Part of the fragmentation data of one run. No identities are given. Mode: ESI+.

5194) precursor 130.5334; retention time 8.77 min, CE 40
[77.999, 185]; [86.006, 51]; [86.096, 26]; [87.004, 999]; [88.004, 185]; [89.002, 22]; [96.009, 67]; [97.010, 73]; [108.028, 26]; [113.964, 225]; [115.964, 27]

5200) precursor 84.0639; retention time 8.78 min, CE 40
[53.003, 722]; [56.050, 999]

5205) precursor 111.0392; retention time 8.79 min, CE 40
[77.999, 162]; [86.006, 26]; [87.004, 999]; [88.004, 28]; [96.009, 102]; [109.124, 20]

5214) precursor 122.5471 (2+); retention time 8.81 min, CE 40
[56.965, 240]; [58.505, 121]; [61.008, 66]; [67.510, 122]; [70.013, 461]; [76.515, 29]; [79.018, 999]; [79.520, 51]; [88.023, 373]; [90.526, 67]; [100.041, 39]; [124.087, 88]

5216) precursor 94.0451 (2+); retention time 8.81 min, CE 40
[50.516, 35]; [59.521, 107]; [62.024, 69]; [67.054, 103]; [71.029, 999]; [71.530, 144]; [72.028, 163]; [75.091, 37]; [76.094, 104]; [80.034, 198]; [80.535, 28]; [81.033, 23]; [82.014, 25]; [82.537, 86]; [92.053, 63]

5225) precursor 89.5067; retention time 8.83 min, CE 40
[70.065, 999]; [71.069, 54]; [72.081, 196]; [73.084, 22]

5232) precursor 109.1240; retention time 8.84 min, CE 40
[77.999, 182]; [86.006, 57]; [87.004, 999]; [96.009, 110]; [109.124, 32]

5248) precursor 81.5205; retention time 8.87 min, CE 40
[53.003, 845]; [55.054, 999]; [79.054, 768]

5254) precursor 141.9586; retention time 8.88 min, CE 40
[56.965, 64]; [61.008, 88]; [70.013, 522]; [79.018, 999]; [88.023, 175]; [91.036, 30]; [100.041, 109]

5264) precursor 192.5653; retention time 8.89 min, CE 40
[67.054, 25]; [72.044, 41]; [81.070, 30]; [91.054, 20]; [95.086, 45]; [100.076, 71]; [109.101, 23]; [119.049, 999]; [119.086, 21]; [120.053, 100]; [125.964, 21]; [128.019, 33]; [133.101, 24]; [135.044, 22]; [150.027, 28]; [175.148, 41]

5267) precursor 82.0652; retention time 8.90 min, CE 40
[53.003, 728]; [55.055, 570]; [79.054, 807]; [80.049, 999]

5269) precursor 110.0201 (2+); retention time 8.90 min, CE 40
[67.054, 23]; [77.999, 175]; [86.006, 62]; [86.506, 59]; [87.004, 999]; [87.505, 44]; [88.004, 31]; [88.503, 58]; [96.009, 116]; [98.512, 51]; [113.964, 358]; [131.974, 104]

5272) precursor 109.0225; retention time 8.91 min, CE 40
[77.999, 153]; [86.006, 53]; [87.004, 999]; [96.009, 106]

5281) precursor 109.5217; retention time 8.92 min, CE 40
[77.999, 167]; [86.006, 51]; [87.004, 999]; [88.004, 37]; [96.009, 106]

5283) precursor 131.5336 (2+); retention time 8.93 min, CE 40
[77.999, 179]; [86.006, 31]; [86.506, 59]; [87.004, 999]; [87.506, 55]; [88.004, 205]; [89.002, 86]; [89.507, 49]; [96.009, 64]; [97.010, 81]; [98.007, 34]; [98.512, 228]; [99.512, 112]; [100.510, 55]; [108.028, 29]; [113.964, 217]; [115.964, 30]; [154.990, 30]

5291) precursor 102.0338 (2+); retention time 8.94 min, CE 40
[56.965, 322]; [58.505, 171]; [59.061, 562]; [60.045, 480]; [61.040, 26]; [67.510, 112]; [70.013, 107]; [76.515, 27]; [79.018, 280]; [88.023, 59]; [100.076, 999]

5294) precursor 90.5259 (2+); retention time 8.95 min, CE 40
[52.068, 40]; [57.448, 42]; [57.847, 38]; [58.232, 36]; [58.505, 42]; [64.132, 45]; [71.069, 251]; [72.044, 89]; [72.081, 999]; [73.084, 70]; [75.091, 48]; [82.436, 37]; [92.062, 59]; [103.098, 42]; [107.432, 44]

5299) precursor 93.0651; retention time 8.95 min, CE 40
[62.024, 95]; [71.029, 999]; [75.091, 35]; [76.094, 96]; [80.034, 242]; [82.014, 21]; [91.054, 47]; [93.065, 37]

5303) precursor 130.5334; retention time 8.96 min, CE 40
[77.999, 183]; [86.006, 55]; [86.097, 23]; [87.004, 999]; [88.004, 185]; [89.002, 23]; [96.009, 68]; [97.010, 78]; [108.028, 29]; [113.964, 214]; [115.964, 25]

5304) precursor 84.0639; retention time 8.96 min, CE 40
[55.054, 613]; [56.050, 999]

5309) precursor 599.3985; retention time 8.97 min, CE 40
[62.088, 46]; [63.091, 135]; [89.107, 53]; [90.110, 231]; [91.113, 392]; [104.107, 80]; [105.110, 39]; [107.117, 122]; [108.120, 495]; [109.124, 893]; [120.044, 39]; [126.003, 44]; [127.007, 190]; [146.982, 27]; [187.083, 128]; [188.087, 553]; [189.090, 999]; [264.232, 31]

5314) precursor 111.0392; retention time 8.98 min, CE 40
[77.999, 131]; [86.006, 30]; [87.004, 999]; [88.004, 37]; [96.009, 117]; [109.124, 28]

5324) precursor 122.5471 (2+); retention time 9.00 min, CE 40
[56.965, 209]; [58.505, 114]; [61.008, 67]; [67.510, 123]; [70.013, 430]; [76.515, 38]; [79.018, 999]; [79.520, 40]; [88.023, 328]; [90.526, 57]; [100.041, 40]; [124.087, 92]

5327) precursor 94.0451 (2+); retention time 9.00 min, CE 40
[53.998, 23]; [55.055, 43]; [59.521, 100]; [62.024, 86]; [67.054, 368]; [71.029, 999]; [71.530, 135]; [72.028, 155]; [75.091, 23]; [76.094, 98]; [80.034, 174]; [80.535, 27]; [81.033, 25]; [82.014, 30]; [82.537, 61]; [91.055, 40]; [92.053, 30]

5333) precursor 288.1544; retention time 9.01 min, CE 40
[59.068, 40]; [72.071, 28]; [81.070, 35]; [87.063, 73]; [88.066, 125]; [95.086, 43]; [106.086, 33]; [125.089, 59]; [126.092, 156]; [137.133, 30]; [151.068, 63]; [152.071, 398]; [153.075, 999]; [170.082, 55]; [171.085, 146]

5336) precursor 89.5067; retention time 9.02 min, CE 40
[70.065, 999]; [71.069, 53]; [72.044, 27]; [72.081, 262]

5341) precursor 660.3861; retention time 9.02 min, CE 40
[72.071, 654]; [85.074, 486]; [87.090, 383]; [98.078, 434]; [99.090, 270]; [100.093, 511]; [102.074, 527]; [102.109, 326]; [103.077, 887]; [113.097, 327]; [129.092, 335]; [130.096, 652]; [131.099, 853]; [195.003, 733]; [317.289, 560]; [318.293, 993]; [319.296, 999]; [320.299, 398]

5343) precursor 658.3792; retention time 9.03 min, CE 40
[72.071, 157]; [85.074, 109]; [87.090, 101]; [90.074, 451]; [102.074, 153]; [103.077, 288]; [129.092, 128]; [130.096, 180]; [131.099, 161]; [195.003, 999]; [196.006, 204]; [295.305, 152]; [296.308, 382]; [314.319, 224]; [316.286, 168]; [317.289, 271]; [318.293, 225]; [319.296, 131]

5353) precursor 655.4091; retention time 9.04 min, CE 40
[87.090, 64]; [88.067, 72]; [89.070, 281]; [90.073, 999]; [102.074, 113]; [102.109, 65]; [103.077, 270]; [195.003, 667]; [196.006, 61]; [277.090, 60]; [293.298, 143]; [294.302, 397]; [295.305, 575]; [296.308, 501]; [311.308, 81]; [312.312, 231]; [313.315, 374]; [314.318, 315]

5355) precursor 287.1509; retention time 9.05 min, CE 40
[57.070, 34]; [59.068, 48]; [81.070, 33]; [86.059, 35]; [87.063, 101]; [88.066, 114]; [88.075, 34]; [95.086, 44]; [106.086, 52]; [125.089, 73]; [126.092, 153]; [151.068, 118]; [152.071, 570]; [153.075, 999]; [170.082, 91]; [171.085, 139]; [240.232, 178]; [241.236, 57]

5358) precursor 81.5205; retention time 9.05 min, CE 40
[55.055, 999]; [79.054, 562]

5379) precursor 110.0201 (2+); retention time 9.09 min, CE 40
[77.999, 161]; [86.006, 49]; [86.506, 57]; [87.004, 999]; [87.505, 44]; [88.004, 35]; [88.503, 63]; [96.009, 91]; [98.512, 66]; [112.967, 22]; [113.964, 316]; [131.974, 99]; [154.990, 22]

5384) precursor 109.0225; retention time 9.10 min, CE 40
[77.999, 190]; [86.006, 45]; [87.004, 999]; [96.009, 106]

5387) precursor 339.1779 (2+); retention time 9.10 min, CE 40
[59.061, 730]; [59.068, 486]; [69.070, 445]; [72.071, 311]; [74.087, 427]; [81.070, 380]; [87.090, 309]; [89.042, 699]; [93.070, 310]; [95.086, 457]; [107.086, 325]; [154.942, 411]; [172.953, 506]; [231.988, 328]; [266.248, 508]; [267.251, 342]; [339.178, 999]; [373.022, 305]

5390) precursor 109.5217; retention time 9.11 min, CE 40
[77.999, 309]; [86.006, 66]; [87.004, 999]; [88.004, 39]; [96.009, 87]

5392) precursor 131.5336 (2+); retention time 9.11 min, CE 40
[77.999, 286]; [86.006, 30]; [86.096, 48]; [86.506, 75]; [87.004, 999]; [87.505, 56]; [88.004, 249]; [89.002, 97]; [89.507, 97]; [96.009, 44]; [97.010, 75]; [98.007, 35]; [98.512, 220]; [99.512, 128]; [100.510, 54]; [113.964, 216]; [115.964, 29]; [154.990, 45]

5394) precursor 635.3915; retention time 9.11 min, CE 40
[72.071, 29]; [73.083, 32]; [74.087, 54]; [87.090, 41]; [98.060, 31]; [102.073, 77]; [102.109, 34]; [103.077, 123]; [195.003, 354]; [196.006, 52]; [277.089, 33]; [291.291, 79]; [292.295, 283]; [293.298, 669]; [294.301, 999]; [295.305, 690]; [296.308, 288]; [301.235, 31]

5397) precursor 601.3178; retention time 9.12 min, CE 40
[98.060, 106]; [99.063, 27]; [189.090, 28]; [266.248, 999]; [267.251, 913]; [268.254, 350]; [269.257, 46]

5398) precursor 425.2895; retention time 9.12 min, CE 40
[69.070, 25]; [98.060, 97]; [99.063, 24]; [101.060, 23]; [248.259, 43]; [249.262, 178]; [250.266, 351]; [251.269, 697]; [252.232, 790]; [252.272, 999]; [253.235, 662]; [253.275, 432]; [254.239, 288]; [254.279, 176]; [255.243, 60]; [255.282, 49]

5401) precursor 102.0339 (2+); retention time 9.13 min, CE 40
[56.965, 333]; [58.505, 133]; [59.061, 391]; [60.045, 673]; [61.040, 74]; [67.510, 128]; [70.013, 95]; [76.515, 31]; [79.018, 170]; [87.068, 28]; [88.023, 102]; [100.076, 999]

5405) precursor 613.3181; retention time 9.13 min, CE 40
[67.054, 33]; [69.070, 44]; [81.070, 46]; [95.086, 45]; [98.060, 132]; [99.063, 29]; [270.261, 21]; [271.265, 26]; [272.268, 22]; [278.248, 999]; [279.251, 951]; [280.254, 374]; [281.258, 55]

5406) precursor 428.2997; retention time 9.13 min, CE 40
[64.067, 22]; [100.067, 24]; [251.269, 81]; [252.273, 390]; [253.238, 69]; [253.276, 840]; [254.239, 329]; [254.279, 999]; [255.242, 143]; [255.283, 566]; [256.245, 35]

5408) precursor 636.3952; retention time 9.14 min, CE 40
[59.068, 35]; [72.071, 43]; [74.087, 61]; [86.087, 29]; [87.090, 52]; [101.106, 29]; [102.073, 79]; [102.109, 51]; [103.077, 156]; [195.003, 237]; [196.006, 48]; [292.295, 154]; [293.298, 463]; [294.302, 945]; [295.305, 999]; [296.308, 522]; [302.247, 39]; [303.251, 35]

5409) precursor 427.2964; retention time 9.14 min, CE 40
[98.060, 31]; [99.063, 23]; [250.266, 55]; [251.269, 239]; [252.234, 62]; [252.272, 559]; [253.235, 300]; [253.276, 999]; [254.239, 436]; [254.279, 709]; [255.243, 97]; [255.283, 143]; [256.246, 30]

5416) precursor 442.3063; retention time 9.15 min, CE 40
[59.068, 22]; [74.087, 33]; [102.074, 43]; [103.077, 118]; [265.276, 97]; [266.279, 514]; [267.257, 27]; [267.282, 850]; [268.255, 73]; [268.286, 999]; [269.258, 51]

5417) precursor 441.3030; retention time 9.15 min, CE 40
[74.087, 33]; [89.106, 21]; [98.060, 21]; [102.074, 55]; [103.077, 142]; [264.273, 41]; [265.276, 269]; [266.255, 24]; [266.279, 704]; [267.252, 136]; [267.282, 999]; [268.254, 160]; [268.285, 877]; [269.258, 55]

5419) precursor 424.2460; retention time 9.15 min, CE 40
[69.070, 24]; [98.060, 101]; [248.259, 28]; [249.262, 60]; [250.266, 107]; [251.269, 127]; [252.232, 999]; [252.270, 68]; [253.236, 712]; [253.273, 41]; [254.239, 166]

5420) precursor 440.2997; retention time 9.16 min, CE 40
[74.087, 23]; [98.060, 71]; [99.063, 26]; [101.070, 25]; [102.074, 69]; [103.077, 103]; [263.269, 30]; [264.272, 176]; [265.276, 467]; [266.248, 224]; [266.279, 999]; [267.251, 473]; [267.282, 981]; [268.254, 247]; [268.286, 281]; [269.258, 78]

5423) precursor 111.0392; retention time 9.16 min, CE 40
[77.999, 158]; [86.006, 33]; [87.004, 999]; [88.004, 52]; [96.009, 105]; [109.124, 39]

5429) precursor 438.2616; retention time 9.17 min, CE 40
[69.070, 33]; [83.085, 25]; [98.060, 157]; [98.984, 22]; [99.063, 31]; [102.073, 29]; [103.077, 27]; [112.076, 20]; [262.266, 36]; [263.269, 85]; [264.272, 240]; [265.276, 388]; [266.248, 999]; [266.279, 220]; [267.251, 889]; [267.282, 88]; [268.255, 239]; [268.286, 43]

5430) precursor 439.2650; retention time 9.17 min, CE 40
[69.070, 39]; [98.060, 176]; [99.063, 56]; [101.070, 28]; [102.073, 58]; [103.077, 63]; [104.107, 46]; [184.073, 51]; [263.269, 78]; [264.272, 230]; [265.276, 544]; [266.248, 951]; [266.279, 815]; [267.251, 999]; [267.282, 307]; [268.254, 430]; [268.285, 118]; [269.258, 88]

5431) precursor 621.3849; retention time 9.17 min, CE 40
[74.087, 26]; [101.070, 42]; [102.073, 83]; [103.077, 115]; [195.003, 398]; [196.006, 26]; [277.090, 38]; [277.285, 31]; [278.288, 126]; [279.291, 418]; [280.257, 37]; [280.295, 852]; [281.298, 999]; [282.301, 659]; [283.305, 302]; [357.056, 50]

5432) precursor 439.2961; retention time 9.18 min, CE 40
[69.070, 37]; [98.060, 188]; [98.984, 25]; [99.063, 61]; [102.074, 41]; [103.077, 62]; [104.107, 38]; [184.073, 50]; [263.269, 58]; [264.272, 205]; [265.276, 494]; [266.248, 950]; [266.279, 696]; [267.251, 999]; [267.282, 246]; [268.254, 443]; [268.285, 109]; [269.258, 87]

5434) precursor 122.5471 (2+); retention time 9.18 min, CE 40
[56.965, 234]; [58.505, 140]; [61.008, 83]; [67.510, 129]; [70.013, 552]; [70.514, 23]; [76.515, 28]; [79.018, 999]; [79.520, 40]; [81.521, 24]; [88.023, 272]; [90.526, 57]; [100.041, 48]; [124.087, 82]

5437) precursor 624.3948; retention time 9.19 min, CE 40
[74.087, 31]; [89.106, 22]; [102.073, 56]; [103.077, 160]; [195.003, 240]; [196.006, 51]; [279.291, 32]; [280.295, 206]; [281.298, 628]; [282.301, 999]; [283.305, 863]

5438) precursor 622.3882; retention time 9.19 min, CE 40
[74.087, 24]; [101.070, 25]; [102.073, 77]; [103.077, 139]; [195.003, 392]; [196.006, 44]; [277.090, 36]; [278.288, 52]; [279.291, 205]; [280.295, 596]; [281.298, 999]; [282.301, 812]; [283.305, 406]; [357.055, 42]

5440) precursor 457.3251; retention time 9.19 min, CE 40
[59.068, 22]; [61.084, 26]; [64.067, 22]; [74.087, 44]; [87.090, 20]; [89.106, 32]; [98.984, 22]; [102.074, 60]; [103.077, 203]; [118.096, 22]; [280.295, 104]; [281.298, 533]; [282.301, 928]; [283.305, 999]

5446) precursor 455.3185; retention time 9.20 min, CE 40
[59.068, 24]; [61.084, 26]; [73.083, 23]; [74.087, 39]; [89.106, 26]; [98.984, 29]; [101.070, 35]; [102.074, 106]; [103.077, 155]; [118.096, 20]; [279.292, 165]; [280.295, 473]; [281.298, 981]; [282.302, 999]; [283.305, 246]

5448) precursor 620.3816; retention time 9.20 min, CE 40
[74.087, 27]; [101.070, 63]; [102.074, 105]; [103.077, 115]; [195.003, 338]; [266.248, 25]; [276.282, 25]; [277.090, 35]; [277.285, 91]; [278.288, 279]; [279.292, 722]; [280.295, 999]; [281.298, 998]; [282.301, 573]; [283.305, 199]; [357.056, 49]

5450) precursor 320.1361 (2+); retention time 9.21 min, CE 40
[67.054, 418]; [69.070, 697]; [72.071, 445]; [81.070, 492]; [83.086, 401]; [87.090, 344]; [95.086, 424]; [98.060, 322]; [102.074, 330]; [103.077, 446]; [154.942, 461]; [172.952, 350]; [228.978, 688]; [246.989, 365]; [266.247, 999]; [267.251, 809]; [373.022, 432]; [416.063, 420]

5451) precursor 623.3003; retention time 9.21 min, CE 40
[61.084, 22]; [74.087, 29]; [101.070, 21]; [102.074, 75]; [103.077, 149]; [195.003, 363]; [196.006, 53]; [277.090, 36]; [279.292, 118]; [280.295, 377]; [281.298, 916]; [282.302, 999]; [283.305, 591]; [357.055, 29]

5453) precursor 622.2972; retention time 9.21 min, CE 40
[74.087, 26]; [101.070, 34]; [102.074, 79]; [103.077, 128]; [195.003, 440]; [196.006, 47]; [277.090, 43]; [278.288, 58]; [279.292, 221]; [280.295, 606]; [281.298, 999]; [282.302, 792]; [283.305, 381]; [357.056, 45]

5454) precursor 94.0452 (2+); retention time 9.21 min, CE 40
[53.998, 31]; [59.521, 102]; [60.520, 26]; [62.024, 134]; [67.054, 164]; [68.527, 26]; [71.029, 999]; [71.530, 130]; [72.028, 167]; [75.091, 35]; [76.094, 93]; [80.034, 139]; [80.535, 27]; [81.033, 24]; [82.014, 25]; [82.537, 104]; [92.053, 99]; [100.024, 31]

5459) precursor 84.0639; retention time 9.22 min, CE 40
[53.003, 799]; [56.050, 999]; [57.081, 645]; [66.922, 705]

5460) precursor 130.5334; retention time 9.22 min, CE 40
[77.999, 289]; [85.007, 25]; [86.006, 50]; [86.096, 34]; [87.004, 999]; [88.004, 229]; [89.002, 28]; [96.009, 43]; [97.010, 67]; [108.028, 22]; [113.964, 219]; [115.964, 27]

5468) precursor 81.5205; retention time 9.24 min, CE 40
[53.003, 999]; [55.055, 496]; [57.114, 484]; [62.491, 462]; [74.804, 424]; [78.792, 474]

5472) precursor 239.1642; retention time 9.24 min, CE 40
[57.034, 72]; [57.070, 74]; [67.054, 319]; [69.070, 186]; [79.054, 119]; [81.070, 574]; [83.086, 193]; [93.070, 216]; [95.086, 978]; [97.101, 88]; [107.086, 206]; [109.101, 256]; [119.086, 69]; [121.101, 309]; [123.081, 65]; [135.117, 128]; [145.101, 79]; [239.164, 999]

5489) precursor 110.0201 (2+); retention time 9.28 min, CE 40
[67.054, 44]; [77.999, 161]; [86.006, 58]; [86.506, 57]; [87.004, 999]; [87.506, 51]; [88.004, 26]; [88.503, 55]; [96.009, 113]; [97.010, 27]; [98.512, 72]; [112.967, 21]; [113.964, 352]; [131.974, 113]; [154.990, 22]

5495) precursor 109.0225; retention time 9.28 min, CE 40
[67.054, 39]; [77.999, 140]; [86.006, 64]; [87.004, 999]; [96.009, 102]

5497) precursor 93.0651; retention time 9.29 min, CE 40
[62.024, 125]; [71.029, 999]; [75.091, 34]; [76.094, 110]; [80.034, 129]; [82.014, 21]; [91.054, 31]; [93.065, 32]

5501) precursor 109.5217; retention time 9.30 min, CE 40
[67.054, 32]; [77.999, 188]; [86.006, 52]; [87.004, 999]; [88.004, 22]; [96.009, 100]

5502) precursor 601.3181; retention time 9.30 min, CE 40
[69.070, 24]; [91.113, 37]; [98.060, 124]; [99.063, 28]; [108.120, 43]; [109.124, 84]; [188.087, 51]; [189.090, 95]; [266.248, 999]; [267.251, 963]; [268.254, 346]; [269.258, 47]

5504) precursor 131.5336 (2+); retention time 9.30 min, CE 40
[77.999, 172]; [86.006, 34]; [86.096, 36]; [86.506, 79]; [87.004, 999]; [87.506, 58]; [88.004, 224]; [89.002, 93]; [89.507, 45]; [96.009, 71]; [97.010, 101]; [98.007, 39]; [98.512, 230]; [99.512, 134]; [100.510, 57]; [113.964, 215]; [115.964, 35]; [133.975, 31]

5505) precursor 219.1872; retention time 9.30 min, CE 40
[81.070, 7]; [203.143, 19]; [205.159, 9]; [219.187, 999]

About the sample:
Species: Caenorhabditis elegans
Method: positive mode
Extract: Unfractionated
Treatment: heat shock
Title: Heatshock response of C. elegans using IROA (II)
